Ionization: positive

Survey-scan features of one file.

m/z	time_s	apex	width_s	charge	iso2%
461.382	979	8.4e1	11	-	-
195.125	979	4.1e1	22	-	-
529.432	980	1.2e2	3	-	-
507.461	980	9.9e1	19	-	-
443.343	980	8.1e1	3	-	-
585.494	980	7.7e1	5	-	-
969.688	980	7.4e1	5	1	-
426.392	980	6.8e1	5	-	-
182.967	980	5.5e1	7	-	-
474.389	980	5.3e1	5	-	-
631.603	980	4.3e1	6	-	-
618.590	980	1.2e2	6	-	-
571.473	980	1.2e2	23	-	-
519.454	980	9.5e1	3	-	-
464.413	980	8.7e1	13	-	-
627.538	980	7.8e1	9	-	-
518.466	980	7.5e1	6	-	-
553.554	980	6.7e1	9	-	-
671.563	980	6.6e1	5	-	-
398.369	980	4.9e1	3	-	-
365.291	980	4.8e1	7	-	-
699.610	980	4.7e1	3	-	-
756.649	980	3.6e1	4	-	-
491.407	981	1.1e2	3	-	-
588.541	981	1.0e2	7	-	-
447.362	981	9.6e1	21	-	-
408.362	981	8.6e1	25	-	-
501.410	981	7.4e1	8	-	-
700.572	981	7.3e1	7	-	-
567.559	981	7.1e1	4	-	-
381.325	981	4.4e1	3	-	-
481.429	981	1.1e2	6	-	-
546.499	981	9.6e1	8	-	-
547.493	981	8.3e1	8	-	-
421.351	981	7.3e1	10	-	-
554.450	981	7.1e1	7	-	-
640.562	981	7.1e1	7	-	-
663.483	981	6.4e1	4	-	-
371.286	981	5.8e1	3	-	-
486.398	981	5.4e1	6	-	-
663.663	981	4.1e1	5	-	-
403.299	981	3.5e1	6	-	-
379.303	982	1.1e2	5	-	-
616.468	982	1.0e2	15	-	-
422.372	982	9.7e1	25	-	-
612.534	982	9.3e1	14	-	-
565.541	982	9.2e1	8	-	-
634.629	982	9.1e1	7	-	-
532.480	982	8.6e1	4	-	-
581.578	982	8.4e1	8	-	-
492.443	982	8.2e1	17	-	-
650.653	982	8.1e1	15	-	-
644.496	982	6.4e1	7	-	-
969.671	982	6.0e1	5	1	-
595.606	982	5.6e1	11	-	-
384.355	982	4.7e1	11	-	-
423.359	982	1.1e2	17	-	-
670.583	982	9.1e1	13	-	-
437.381	982	8.9e1	12	-	-
411.364	982	8.5e1	29	-	-
549.506	983	1.1e2	7	-	-
593.572	983	9.0e1	4	-	-
499.401	983	8.1e1	6	-	-
686.536	983	6.7e1	4	-	-
964.725	983	6.4e1	7	-	-
433.350	983	6.2e1	8	-	-
490.436	983	6.1e1	5	-	-
941.645	983	4.2e1	4	-	-
702.548	983	1.1e2	23	-	-
512.410	983	1.1e2	6	-	-
452.405	983	1.1e2	11	-	-
560.511	983	1.0e2	7	-	-
461.375	983	9.6e1	4	-	-
521.467	983	9.0e1	6	-	-
473.371	983	8.5e1	9	-	-
394.340	983	8.3e1	6	-	-
659.521	983	8.2e1	9	-	-
517.446	983	8.2e1	7	-	-
934.711	983	7.6e1	4	-	-
515.428	983	7.4e1	9	-	-
689.558	983	6.3e1	4	-	-
674.653	983	5.7e1	4	-	-
716.565	983	5.6e1	5	-	-
728.589	983	5.4e1	5	-	-
338.349	983	5.1e1	5	-	-
925.650	984	1.1e2	5	1	-
527.439	984	9.4e1	5	-	-
459.351	984	9.0e1	9	-	-
698.602	984	7.6e1	9	-	-
569.482	984	6.6e1	5	-	-
622.619	984	1.1e2	8	-	-
477.414	984	9.2e1	21	-	-
616.587	984	8.3e1	5	-	-
504.440	984	8.0e1	14	-	-
626.542	984	7.0e1	3	-	-
354.295	984	6.7e1	8	-	-
664.673	984	6.7e1	5	-	-
891.690	984	5.3e1	5	-	-
460.370	984	5.1e1	3	-	-
420.366	984	4.9e1	6	-	-
941.632	984	4.1e1	5	-	-
583.612	984	3.8e1	6	-	-
692.719	984	3.3e1	6	-	-
613.515	985	1.0e2	8	-	-
453.402	985	8.5e1	5	-	-
533.469	985	8.4e1	5	-	-
610.622	985	8.2e1	19	-	-
451.400	985	8.0e1	13	-	-
561.515	985	7.2e1	3	-	-
525.523	985	6.6e1	6	-	-
367.306	985	6.3e1	5	-	-
368.316	985	6.1e1	9	-	-
429.323	985	5.7e1	3	-	-
291.254	985	4.9e1	10	-	-
555.563	985	4.4e1	3	-	-
883.611	985	4.2e1	6	-	-
704.715	985	3.4e1	6	-	-
702.558	985	1.1e2	7	-	-
505.445	985	1.0e2	18	-	-
517.436	985	9.2e1	11	-	-
585.504	985	7.9e1	9	-	-
568.477	985	6.1e1	4	-	-
588.550	986	1.1e2	5	-	-
521.466	986	9.8e1	3	-	-
506.468	986	9.4e1	4	-	-
503.425	986	9.3e1	8	-	-
496.479	986	9.1e1	4	-	-
519.464	986	9.0e1	10	-	-
481.437	986	8.2e1	8	-	-
462.402	986	7.3e1	6	-	-
526.537	986	6.9e1	6	-	-
890.693	986	6.9e1	3	-	-
421.357	986	6.5e1	6	-	-
583.498	986	6.2e1	6	-	-
660.505	986	5.8e1	10	-	-
878.677	986	5.6e1	5	-	-
471.365	986	5.3e1	6	-	-
402.291	986	5.2e1	17	-	-
617.578	986	5.1e1	7	-	-
384.363	986	5.0e1	5	-	-
435.367	986	9.3e1	4	-	-
448.391	986	7.8e1	4	-	-
490.422	986	7.5e1	10	-	-
488.404	986	6.8e1	11	-	-
465.339	986	5.7e1	4	-	-
217.103	986	5.7e1	4	-	-
751.522	986	4.7e1	7	-	-
140.999	986	3.9e1	9	-	-
322.302	986	3.3e1	6	-	-
608.612	987	1.1e2	6	-	-
478.430	987	8.6e1	18	-	-
596.616	987	8.2e1	8	-	-
499.409	987	7.0e1	3	-	-
853.576	987	5.6e1	5	-	-
457.355	987	5.3e1	12	-	-
460.386	987	4.5e1	6	-	-
322.293	987	4.5e1	6	-	-
680.707	987	3.0e1	5	-	-
588.544	987	1.1e2	18	-	-
491.435	987	8.8e1	5	-	-
532.475	987	8.6e1	11	-	-
790.609	987	8.3e1	7	-	-
495.461	987	8.3e1	23	-	-
461.385	987	7.9e1	6	-	-
544.475	987	7.7e1	8	-	-
569.463	987	6.7e1	3	-	-
712.618	987	6.4e1	6	-	-
716.550	987	6.1e1	9	-	-
355.298	987	5.5e1	18	-	-
543.446	988	1.1e2	24	-	-
480.437	988	9.8e1	5	-	-
513.423	988	9.2e1	7	-	-
481.446	988	8.4e1	11	-	-
443.337	988	8.4e1	11	-	-
547.490	988	8.4e1	8	-	-
453.407	988	7.9e1	9	-	-
501.412	988	7.8e1	7	-	-
394.347	988	7.6e1	15	-	-
518.460	988	7.6e1	8	-	-
846.656	988	6.7e1	7	-	-
554.445	988	5.7e1	8	-	-
498.501	988	5.7e1	9	-	-
382.341	988	5.6e1	20	-	-
728.600	988	5.6e1	4	-	-
381.328	988	4.8e1	13	-	-
730.475	988	9.1e1	3	-	-
626.555	988	9.0e1	3	-	-
585.487	988	8.7e1	6	-	-
802.626	988	7.3e1	8	1	-
630.600	988	6.7e1	14	-	-
407.340	988	4.9e1	5	-	-
577.541	989	1.1e2	6	-	-
452.400	989	9.7e1	8	-	-
809.553	989	7.0e1	6	-	-
415.307	989	6.9e1	12	-	-
509.484	989	6.2e1	4	-	-
634.609	989	9.7e1	9	-	-
616.578	989	9.6e1	12	-	-
477.409	989	8.9e1	7	-	-
493.445	989	8.5e1	17	-	-
